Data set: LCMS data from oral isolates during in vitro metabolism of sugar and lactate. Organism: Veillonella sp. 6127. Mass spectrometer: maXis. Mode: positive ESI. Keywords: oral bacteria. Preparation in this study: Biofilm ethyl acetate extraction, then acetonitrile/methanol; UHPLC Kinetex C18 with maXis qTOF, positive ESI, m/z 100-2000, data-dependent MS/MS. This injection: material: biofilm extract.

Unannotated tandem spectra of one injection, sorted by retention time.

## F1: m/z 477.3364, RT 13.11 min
mz:477.332 ab:1000
mz:135.005 ab:248
mz:474.409 ab:227
mz:270.980 ab:223
mz:475.320 ab:210
mz:228.276 ab:139
mz:136.115 ab:133
mz:167.994 ab:129
mz:329.234 ab:129
mz:207.920 ab:126

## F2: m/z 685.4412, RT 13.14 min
mz:685.436 ab:1000
mz:150.128 ab:170
mz:619.517 ab:126
mz:312.336 ab:95
mz:683.446 ab:88
mz:217.102 ab:80
mz:494.564 ab:78
mz:682.494 ab:78
mz:683.930 ab:77
mz:136.108 ab:76

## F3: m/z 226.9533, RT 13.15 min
mz:158.961 ab:1000
mz:186.122 ab:660
mz:114.058 ab:612
mz:225.143 ab:612
mz:184.210 ab:544
mz:103.952 ab:515
mz:185.211 ab:505
mz:167.141 ab:456
mz:90.976 ab:418
mz:149.129 ab:418

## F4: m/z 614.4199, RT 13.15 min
mz:614.417 ab:1000
mz:150.125 ab:172
mz:120.966 ab:171
mz:572.374 ab:156
mz:265.253 ab:145
mz:611.402 ab:119
mz:612.604 ab:119
mz:612.707 ab:119
mz:612.561 ab:118
mz:167.097 ab:116

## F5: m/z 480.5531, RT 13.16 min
mz:480.551 ab:1000
mz:478.337 ab:407
mz:478.435 ab:164
mz:410.328 ab:150
mz:184.894 ab:146
mz:427.356 ab:146
mz:477.339 ab:144
mz:439.296 ab:137
mz:294.311 ab:124
mz:477.782 ab:117

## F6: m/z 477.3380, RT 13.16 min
mz:477.333 ab:1000
mz:475.322 ab:462
mz:360.825 ab:243
mz:460.318 ab:208
mz:475.400 ab:195
mz:121.012 ab:173
mz:430.918 ab:168
mz:132.985 ab:151
mz:249.194 ab:138
mz:275.898 ab:135

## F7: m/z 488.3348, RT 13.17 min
mz:488.331 ab:1000
mz:431.333 ab:99
mz:486.737 ab:84
mz:167.999 ab:82
mz:352.895 ab:82
mz:226.967 ab:79
mz:422.892 ab:78
mz:486.498 ab:78
mz:173.077 ab:74
mz:216.922 ab:72

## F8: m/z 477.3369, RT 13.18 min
mz:477.335 ab:1000
mz:475.326 ab:283
mz:270.975 ab:167
mz:432.307 ab:133
mz:474.407 ab:114
mz:475.453 ab:114
mz:217.110 ab:112
mz:109.101 ab:107
mz:211.111 ab:98
mz:259.156 ab:95

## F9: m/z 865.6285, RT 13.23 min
mz:865.627 ab:1000
mz:204.176 ab:187
mz:494.561 ab:125
mz:495.569 ab:125
mz:494.690 ab:110
mz:147.111 ab:107
mz:686.419 ab:106
mz:330.908 ab:98
mz:805.632 ab:98
mz:862.093 ab:97

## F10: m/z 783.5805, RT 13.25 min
mz:393.298 ab:1000
mz:413.266 ab:430
mz:394.302 ab:226
mz:414.271 ab:113
mz:301.141 ab:56
mz:395.305 ab:40
mz:415.275 ab:31
mz:780.556 ab:30
mz:146.979 ab:22

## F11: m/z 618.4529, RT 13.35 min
mz:616.567 ab:1000
mz:618.452 ab:1000
mz:615.580 ab:986
mz:540.011 ab:898
mz:271.222 ab:788
mz:477.430 ab:774
mz:350.239 ab:738
mz:393.969 ab:701
mz:322.216 ab:664
mz:348.232 ab:664

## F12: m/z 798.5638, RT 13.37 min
mz:136.112 ab:1000
mz:184.073 ab:114
mz:137.115 ab:109
mz:150.128 ab:62
mz:146.981 ab:44
mz:695.987 ab:35
mz:795.633 ab:35
mz:122.089 ab:34
mz:130.156 ab:34
mz:172.115 ab:34

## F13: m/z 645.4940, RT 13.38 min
mz:645.491 ab:1000
mz:150.124 ab:111
mz:642.602 ab:103
mz:222.180 ab:88
mz:642.406 ab:87
mz:496.320 ab:79
mz:642.443 ab:77
mz:643.440 ab:77
mz:318.244 ab:74
mz:179.045 ab:71

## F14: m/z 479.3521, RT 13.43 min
mz:479.347 ab:1000
mz:477.334 ab:392
mz:459.324 ab:211
mz:441.316 ab:186
mz:216.933 ab:162
mz:184.889 ab:155
mz:197.832 ab:144
mz:217.101 ab:141
mz:338.246 ab:139
mz:262.128 ab:137

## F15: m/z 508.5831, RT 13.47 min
mz:508.577 ab:1000
mz:506.460 ab:201
mz:216.932 ab:193
mz:465.349 ab:176
mz:226.949 ab:157
mz:334.367 ab:146
mz:371.158 ab:129
mz:467.386 ab:129
mz:135.003 ab:127
mz:357.047 ab:125

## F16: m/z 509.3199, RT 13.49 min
mz:507.397 ab:1000
mz:219.203 ab:705
mz:442.870 ab:674
mz:507.383 ab:674
mz:468.984 ab:653
mz:346.781 ab:642
mz:315.001 ab:632
mz:170.991 ab:621
mz:256.263 ab:621
mz:285.296 ab:621

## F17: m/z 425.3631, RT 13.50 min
mz:425.359 ab:1000
mz:288.035 ab:126
mz:109.100 ab:60
mz:94.074 ab:58
mz:341.898 ab:53
mz:147.121 ab:51
mz:272.294 ab:50
mz:184.889 ab:49
mz:237.107 ab:46
mz:173.108 ab:45

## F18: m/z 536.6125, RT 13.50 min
mz:536.612 ab:1000
mz:283.320 ab:235
mz:284.294 ab:173
mz:535.018 ab:173
mz:534.574 ab:170
mz:150.128 ab:159
mz:282.273 ab:141
mz:261.883 ab:135
mz:221.078 ab:132
mz:396.926 ab:128

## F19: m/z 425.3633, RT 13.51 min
mz:425.358 ab:1000
mz:172.117 ab:108
mz:116.054 ab:79
mz:147.116 ab:72
mz:175.049 ab:72
mz:423.348 ab:72
mz:144.074 ab:67
mz:270.016 ab:67
mz:384.141 ab:65
mz:179.002 ab:64

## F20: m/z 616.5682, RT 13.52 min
mz:616.567 ab:1000
mz:613.429 ab:86
mz:136.113 ab:82
mz:173.073 ab:82
mz:348.225 ab:82
mz:412.864 ab:82
mz:613.467 ab:74
mz:515.307 ab:71
mz:360.905 ab:70
mz:194.010 ab:66

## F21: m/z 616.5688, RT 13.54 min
mz:616.562 ab:1000
mz:136.112 ab:170
mz:613.484 ab:92
mz:613.440 ab:87
mz:173.081 ab:82
mz:200.951 ab:79
mz:614.023 ab:75
mz:151.133 ab:69
mz:271.223 ab:69
mz:297.239 ab:68

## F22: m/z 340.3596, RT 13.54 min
mz:340.357 ab:1000
mz:272.971 ab:92
mz:323.152 ab:92
mz:152.133 ab:79
mz:298.316 ab:76
mz:129.114 ab:75
mz:158.961 ab:75
mz:213.138 ab:75
mz:172.170 ab:73
mz:310.142 ab:69

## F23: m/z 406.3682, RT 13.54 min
mz:184.070 ab:1000
mz:264.270 ab:444
mz:135.004 ab:409
mz:149.131 ab:347
mz:255.211 ab:282
mz:143.013 ab:274
mz:399.345 ab:266
mz:267.973 ab:251
mz:399.862 ab:247
mz:270.979 ab:232

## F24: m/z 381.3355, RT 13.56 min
mz:381.331 ab:1000
mz:151.125 ab:112
mz:269.059 ab:108
mz:129.030 ab:99
mz:367.365 ab:97
mz:201.132 ab:94
mz:169.996 ab:92
mz:158.961 ab:90
mz:379.194 ab:89
mz:168.993 ab:87

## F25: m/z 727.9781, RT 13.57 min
mz:685.434 ab:1000
mz:686.440 ab:657
mz:727.977 ab:508
mz:725.562 ab:473
mz:542.480 ab:432
mz:150.127 ab:292
mz:184.077 ab:292
mz:587.544 ab:287
mz:724.554 ab:278
mz:687.459 ab:238

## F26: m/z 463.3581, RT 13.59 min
mz:463.355 ab:1000
mz:461.339 ab:104
mz:270.974 ab:67
mz:242.282 ab:57
mz:270.314 ab:51
mz:260.943 ab:42
mz:182.150 ab:41
mz:449.954 ab:40
mz:158.966 ab:40
mz:393.207 ab:40

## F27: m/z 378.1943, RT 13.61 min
mz:378.189 ab:1000
mz:167.994 ab:452
mz:169.991 ab:257
mz:226.961 ab:178
mz:110.018 ab:146
mz:265.963 ab:122
mz:350.180 ab:120
mz:166.985 ab:118
mz:246.084 ab:118
mz:376.205 ab:113

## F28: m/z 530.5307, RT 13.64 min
mz:530.526 ab:1000
mz:135.004 ab:252
mz:528.553 ab:222
mz:528.499 ab:161
mz:136.115 ab:135
mz:528.456 ab:135
mz:441.304 ab:125
mz:463.351 ab:125
mz:464.367 ab:123
mz:100.109 ab:120

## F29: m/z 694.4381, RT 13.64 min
mz:694.435 ab:1000
mz:424.139 ab:651
mz:425.142 ab:397
mz:226.953 ab:301
mz:692.435 ab:282
mz:150.128 ab:279
mz:652.552 ab:200
mz:311.285 ab:196
mz:488.882 ab:172
mz:691.790 ab:164

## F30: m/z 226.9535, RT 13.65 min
mz:167.177 ab:1000
mz:158.964 ab:985
mz:98.962 ab:823
mz:184.205 ab:794
mz:224.184 ab:794
mz:198.087 ab:779
mz:211.129 ab:764
mz:183.091 ab:691
mz:95.061 ab:603
mz:163.151 ab:559

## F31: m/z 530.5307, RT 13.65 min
mz:530.528 ab:1000
mz:528.551 ab:336
mz:200.955 ab:223
mz:462.340 ab:198
mz:226.952 ab:184
mz:336.919 ab:175
mz:461.341 ab:171
mz:268.193 ab:163
mz:489.530 ab:146
mz:121.099 ab:123

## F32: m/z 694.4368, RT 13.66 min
mz:424.141 ab:1000
mz:150.129 ab:328
mz:425.146 ab:259
mz:158.969 ab:243
mz:396.136 ab:239
mz:311.298 ab:181
mz:426.130 ab:181
mz:420.882 ab:156
mz:649.470 ab:154
mz:137.143 ab:152

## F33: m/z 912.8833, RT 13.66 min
mz:494.566 ab:1000
mz:495.569 ab:349
mz:441.293 ab:144
mz:496.572 ab:101
mz:629.472 ab:80
mz:167.973 ab:75
mz:494.429 ab:75
mz:503.498 ab:72
mz:337.237 ab:71
mz:528.231 ab:71

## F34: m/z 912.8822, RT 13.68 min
mz:494.566 ab:1000
mz:495.572 ab:423
mz:496.572 ab:186
mz:265.960 ab:100
mz:172.112 ab:86
mz:495.656 ab:85
mz:776.556 ab:85
mz:180.178 ab:79
mz:184.892 ab:79
mz:617.560 ab:75

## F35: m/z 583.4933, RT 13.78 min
mz:583.492 ab:1000
mz:150.125 ab:404
mz:282.279 ab:305
mz:549.332 ab:238
mz:136.113 ab:235
mz:227.123 ab:229
mz:539.331 ab:229
mz:242.851 ab:215
mz:441.238 ab:209
mz:284.836 ab:202

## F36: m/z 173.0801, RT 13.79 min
mz:173.078 ab:1000
mz:160.103 ab:110
mz:132.082 ab:61
mz:159.099 ab:48
mz:160.967 ab:47
mz:134.096 ab:46
mz:135.107 ab:45
mz:144.083 ab:45

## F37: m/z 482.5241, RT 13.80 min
mz:480.515 ab:1000
mz:482.523 ab:197
mz:256.263 ab:146
mz:441.291 ab:138
mz:257.263 ab:97
mz:226.955 ab:71
mz:480.359 ab:63
mz:254.284 ab:56
mz:442.298 ab:55
mz:479.416 ab:54

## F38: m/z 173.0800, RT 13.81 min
mz:173.079 ab:1000
mz:171.103 ab:67
mz:145.079 ab:62
mz:160.101 ab:57
mz:135.107 ab:56
mz:134.098 ab:51
mz:159.102 ab:50

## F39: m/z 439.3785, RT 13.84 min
mz:439.375 ab:1000
mz:437.234 ab:184
mz:437.362 ab:83
mz:374.887 ab:58
mz:421.349 ab:57
mz:125.096 ab:56
mz:284.124 ab:55
mz:436.734 ab:51
mz:400.985 ab:49
mz:269.304 ab:49

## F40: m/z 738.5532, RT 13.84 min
mz:738.545 ab:1000
mz:150.125 ab:205
mz:698.636 ab:168
mz:199.178 ab:166
mz:736.622 ab:164
mz:672.283 ab:143
mz:695.618 ab:139
mz:736.563 ab:139
mz:735.620 ab:137
mz:735.494 ab:124

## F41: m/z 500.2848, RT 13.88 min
mz:500.280 ab:1000
mz:461.335 ab:633
mz:226.950 ab:288
mz:497.569 ab:272
mz:310.312 ab:216
mz:158.962 ab:107
mz:496.575 ab:98
mz:462.379 ab:96
mz:498.402 ab:94
mz:362.925 ab:88

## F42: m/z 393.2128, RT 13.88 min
mz:393.212 ab:1000
mz:226.950 ab:401
mz:167.994 ab:228
mz:242.249 ab:116
mz:232.915 ab:114
mz:277.077 ab:106
mz:328.004 ab:101
mz:330.011 ab:101
mz:391.190 ab:99
mz:158.966 ab:97

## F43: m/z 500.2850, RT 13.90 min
mz:500.280 ab:1000
mz:461.341 ab:435
mz:226.951 ab:368
mz:310.308 ab:326
mz:497.568 ab:195
mz:462.345 ab:149
mz:158.964 ab:129
mz:498.389 ab:111
mz:498.583 ab:86
mz:321.862 ab:79

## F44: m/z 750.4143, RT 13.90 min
mz:709.378 ab:1000
mz:710.384 ab:471
mz:711.378 ab:412
mz:712.391 ab:129
mz:150.127 ab:64
mz:693.336 ab:64
mz:653.297 ab:51
mz:748.515 ab:50
mz:694.343 ab:48
mz:746.842 ab:41

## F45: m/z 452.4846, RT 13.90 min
mz:452.481 ab:1000
mz:228.229 ab:299
mz:301.276 ab:133
mz:256.264 ab:129
mz:164.103 ab:114
mz:216.923 ab:106
mz:150.128 ab:104
mz:221.099 ab:98
mz:450.311 ab:98
mz:270.314 ab:96

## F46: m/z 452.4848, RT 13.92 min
mz:452.481 ab:1000
mz:228.230 ab:147
mz:450.341 ab:123
mz:450.250 ab:100
mz:163.128 ab:93
mz:324.180 ab:89
mz:283.246 ab:86
mz:299.992 ab:85
mz:257.937 ab:80
mz:229.227 ab:72

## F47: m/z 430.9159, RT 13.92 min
mz:226.952 ab:1000
mz:158.964 ab:357
mz:429.320 ab:118
mz:252.975 ab:106
mz:373.158 ab:92
mz:139.035 ab:87
mz:371.146 ab:85
mz:207.003 ab:82
mz:270.985 ab:80
mz:347.270 ab:77

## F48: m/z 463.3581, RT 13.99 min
mz:463.355 ab:1000
mz:177.045 ab:241
mz:461.345 ab:239
mz:226.951 ab:224
mz:431.294 ab:197
mz:167.991 ab:128
mz:198.061 ab:121
mz:324.897 ab:121
mz:200.954 ab:119
mz:158.976 ab:117

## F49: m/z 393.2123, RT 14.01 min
mz:393.210 ab:1000
mz:391.197 ab:278
mz:188.074 ab:140
mz:332.329 ab:140
mz:265.960 ab:135
mz:189.050 ab:115
mz:280.223 ab:113
mz:281.096 ab:113
mz:339.151 ab:111
mz:158.961 ab:108

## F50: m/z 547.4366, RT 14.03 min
mz:547.434 ab:1000
mz:545.396 ab:486
mz:545.507 ab:431
mz:508.538 ab:369
mz:544.566 ab:325
mz:544.497 ab:322
mz:545.368 ab:302
mz:231.045 ab:290
mz:545.543 ab:290
mz:283.273 ab:278

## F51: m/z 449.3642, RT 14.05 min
mz:449.359 ab:1000
mz:226.951 ab:119
mz:158.963 ab:99
mz:228.235 ab:95
mz:447.215 ab:90
mz:138.126 ab:89
mz:320.105 ab:89
mz:393.193 ab:86
mz:447.186 ab:86
mz:335.869 ab:81

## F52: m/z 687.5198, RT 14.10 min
mz:619.527 ab:1000
mz:150.127 ab:529
mz:685.451 ab:435
mz:621.536 ab:307
mz:620.530 ab:233
mz:685.633 ab:187
mz:685.529 ab:170
mz:687.512 ab:151
mz:646.466 ab:149
mz:136.114 ab:141

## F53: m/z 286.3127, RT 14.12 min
mz:286.312 ab:1000
mz:284.299 ab:168
mz:217.125 ab:123
mz:239.150 ab:118
mz:158.961 ab:115
mz:183.177 ab:97
mz:231.884 ab:83
mz:219.112 ab:81
mz:177.111 ab:74
mz:268.292 ab:72

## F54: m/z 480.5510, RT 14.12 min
mz:480.547 ab:1000
mz:478.446 ab:197
mz:478.344 ab:171
mz:206.105 ab:161
mz:256.289 ab:152
mz:368.330 ab:152
mz:217.101 ab:145
mz:190.121 ab:140
mz:270.317 ab:135
mz:411.123 ab:135

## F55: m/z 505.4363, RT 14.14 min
mz:505.434 ab:1000
mz:284.295 ab:241
mz:463.353 ab:193
mz:503.360 ab:146
mz:256.256 ab:98
mz:305.164 ab:94
mz:311.316 ab:78
mz:242.246 ab:76
mz:462.337 ab:73
mz:173.077 ab:69

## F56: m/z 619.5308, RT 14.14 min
mz:619.523 ab:1000
mz:616.558 ab:978
mz:617.566 ab:703
mz:617.472 ab:458
mz:558.009 ab:341
mz:540.007 ab:331
mz:150.127 ab:309
mz:616.500 ab:265
mz:393.970 ab:248
mz:173.080 ab:231

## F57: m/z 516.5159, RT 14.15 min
mz:516.513 ab:1000
mz:514.535 ab:213
mz:95.086 ab:191
mz:451.378 ab:178
mz:174.946 ab:166
mz:107.971 ab:156
mz:135.111 ab:144
mz:143.020 ab:139
mz:271.241 ab:139
mz:442.321 ab:131

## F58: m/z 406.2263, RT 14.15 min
mz:406.220 ab:1000
mz:167.994 ab:437
mz:228.902 ab:204
mz:135.004 ab:165
mz:242.206 ab:158
mz:165.977 ab:150
mz:270.314 ab:150
mz:109.104 ab:142
mz:285.222 ab:137
mz:365.288 ab:134

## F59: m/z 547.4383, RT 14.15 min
mz:545.474 ab:1000
mz:547.437 ab:881
mz:150.130 ab:637
mz:158.034 ab:593
mz:544.528 ab:533
mz:545.567 ab:504
mz:282.078 ab:496
mz:252.870 ab:489
mz:230.196 ab:474
mz:545.401 ab:459

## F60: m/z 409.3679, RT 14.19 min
mz:409.365 ab:1000
mz:135.005 ab:200
mz:407.366 ab:137
mz:216.923 ab:108
mz:293.949 ab:98
mz:151.959 ab:97
mz:323.259 ab:95
mz:371.177 ab:92
mz:349.186 ab:90
mz:243.937 ab:81

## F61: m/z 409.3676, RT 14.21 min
mz:409.363 ab:1000
mz:248.920 ab:111
mz:121.103 ab:104
mz:135.017 ab:97
mz:150.130 ab:95
mz:226.212 ab:93
mz:215.176 ab:85
mz:216.920 ab:81
mz:278.117 ab:81
mz:407.361 ab:81

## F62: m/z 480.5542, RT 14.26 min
mz:480.550 ab:1000
mz:478.430 ab:192
mz:217.109 ab:186
mz:478.481 ab:159
mz:291.165 ab:153
mz:257.291 ab:140
mz:189.176 ab:138
mz:242.277 ab:136
mz:311.317 ab:109
mz:311.004 ab:107

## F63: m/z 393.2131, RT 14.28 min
mz:393.208 ab:1000
mz:158.964 ab:135
mz:335.219 ab:109
mz:309.168 ab:100
mz:130.156 ab:98
mz:226.964 ab:98
mz:347.003 ab:98
mz:129.982 ab:94
mz:322.966 ab:86
mz:134.095 ab:82

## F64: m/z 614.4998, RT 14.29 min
mz:614.493 ab:1000
mz:150.132 ab:784
mz:612.656 ab:709
mz:612.537 ab:663
mz:313.323 ab:634
mz:226.952 ab:628
mz:312.324 ab:599
mz:571.485 ab:523
mz:580.481 ab:424
mz:612.437 ab:424

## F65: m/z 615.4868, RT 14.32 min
mz:312.326 ab:1000
mz:613.458 ab:640
mz:613.542 ab:481
mz:612.463 ab:368
mz:612.545 ab:294
mz:321.234 ab:201
mz:596.470 ab:201
mz:107.084 ab:184
mz:310.327 ab:184
mz:440.965 ab:176

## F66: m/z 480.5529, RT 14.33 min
mz:480.548 ab:1000
mz:199.183 ab:87
mz:478.534 ab:78
mz:156.136 ab:63
mz:478.395 ab:61
mz:151.150 ab:60
mz:256.261 ab:60
mz:90.982 ab:58
mz:116.056 ab:58
mz:239.085 ab:53

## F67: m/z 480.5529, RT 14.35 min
mz:480.548 ab:1000
mz:199.181 ab:274
mz:343.239 ab:145
mz:290.286 ab:97
mz:256.295 ab:88
mz:438.370 ab:88
mz:216.920 ab:85
mz:156.141 ab:83
mz:214.176 ab:82
mz:477.369 ab:82

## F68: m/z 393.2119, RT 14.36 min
mz:393.209 ab:1000
mz:158.965 ab:192
mz:348.164 ab:144
mz:350.303 ab:137
mz:120.996 ab:135
mz:391.332 ab:135
mz:130.156 ab:119
mz:284.290 ab:116
mz:226.945 ab:112
mz:317.244 ab:110

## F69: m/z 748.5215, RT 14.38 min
mz:748.512 ab:1000
mz:150.126 ab:230
mz:270.982 ab:185
mz:745.636 ab:119
mz:745.559 ab:104
mz:746.835 ab:97
mz:744.721 ab:90
mz:705.617 ab:87
mz:746.658 ab:86
mz:216.920 ab:79

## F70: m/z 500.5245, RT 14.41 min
mz:226.952 ab:1000
mz:497.574 ab:383
mz:362.927 ab:324
mz:294.936 ab:237
mz:231.093 ab:178
mz:457.343 ab:173
mz:158.964 ab:156
mz:466.853 ab:156
mz:498.123 ab:156
mz:459.331 ab:154

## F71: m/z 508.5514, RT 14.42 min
mz:508.549 ab:1000
mz:470.343 ab:479
mz:300.289 ab:217
mz:505.523 ab:212
mz:135.004 ab:196
mz:505.467 ab:183
mz:440.423 ab:178
mz:320.860 ab:170
mz:505.415 ab:170
mz:506.307 ab:165

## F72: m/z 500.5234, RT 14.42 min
mz:226.951 ab:1000
mz:158.964 ab:211
mz:498.412 ab:156
mz:430.906 ab:116
mz:461.344 ab:112
mz:162.052 ab:107
mz:462.325 ab:99
mz:227.961 ab:97
mz:265.955 ab:97
mz:228.953 ab:92

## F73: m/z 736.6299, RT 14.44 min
mz:150.129 ab:1000
mz:736.625 ab:889
mz:733.596 ab:472
mz:226.951 ab:459
mz:734.498 ab:300
mz:273.264 ab:244
mz:563.499 ab:244
mz:672.628 ab:238
mz:733.509 ab:238
mz:732.548 ab:225

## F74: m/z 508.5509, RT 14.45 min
mz:508.548 ab:1000
mz:135.004 ab:235
mz:256.260 ab:221
mz:465.371 ab:212
mz:506.561 ab:200
mz:506.477 ab:196
mz:487.370 ab:177
mz:506.541 ab:175
mz:372.951 ab:157
mz:257.301 ab:152

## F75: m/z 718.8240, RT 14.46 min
mz:718.817 ab:1000
mz:158.964 ab:367
mz:200.951 ab:296
mz:716.692 ab:191
mz:243.945 ab:188
mz:717.009 ab:185
mz:135.005 ab:180
mz:173.074 ab:180
mz:228.954 ab:177
mz:430.911 ab:171

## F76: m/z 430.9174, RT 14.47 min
mz:226.951 ab:1000
mz:158.966 ab:201
mz:150.126 ab:95
mz:360.213 ab:87
mz:151.124 ab:83
mz:429.346 ab:83
mz:149.117 ab:81
mz:429.309 ab:78
mz:227.954 ab:77
mz:429.387 ab:77

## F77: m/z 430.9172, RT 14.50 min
mz:226.952 ab:1000
mz:158.964 ab:259
mz:429.230 ab:98
mz:294.936 ab:89
mz:390.203 ab:82
mz:260.153 ab:71
mz:342.016 ab:68
mz:298.020 ab:66
mz:429.320 ab:66
mz:428.414 ab:60

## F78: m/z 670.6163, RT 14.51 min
mz:150.128 ab:1000
mz:670.609 ab:867
mz:136.112 ab:402
mz:151.131 ab:375
mz:667.550 ab:202
mz:196.112 ab:192
mz:215.182 ab:173
mz:629.385 ab:173
mz:632.565 ab:168
mz:158.969 ab:162

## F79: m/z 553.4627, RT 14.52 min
mz:553.464 ab:1000
mz:550.630 ab:562
mz:551.636 ab:457
mz:551.457 ab:58
mz:150.131 ab:49
mz:352.894 ab:49
mz:409.747 ab:44
mz:298.350 ab:43
mz:216.931 ab:42
mz:547.467 ab:41
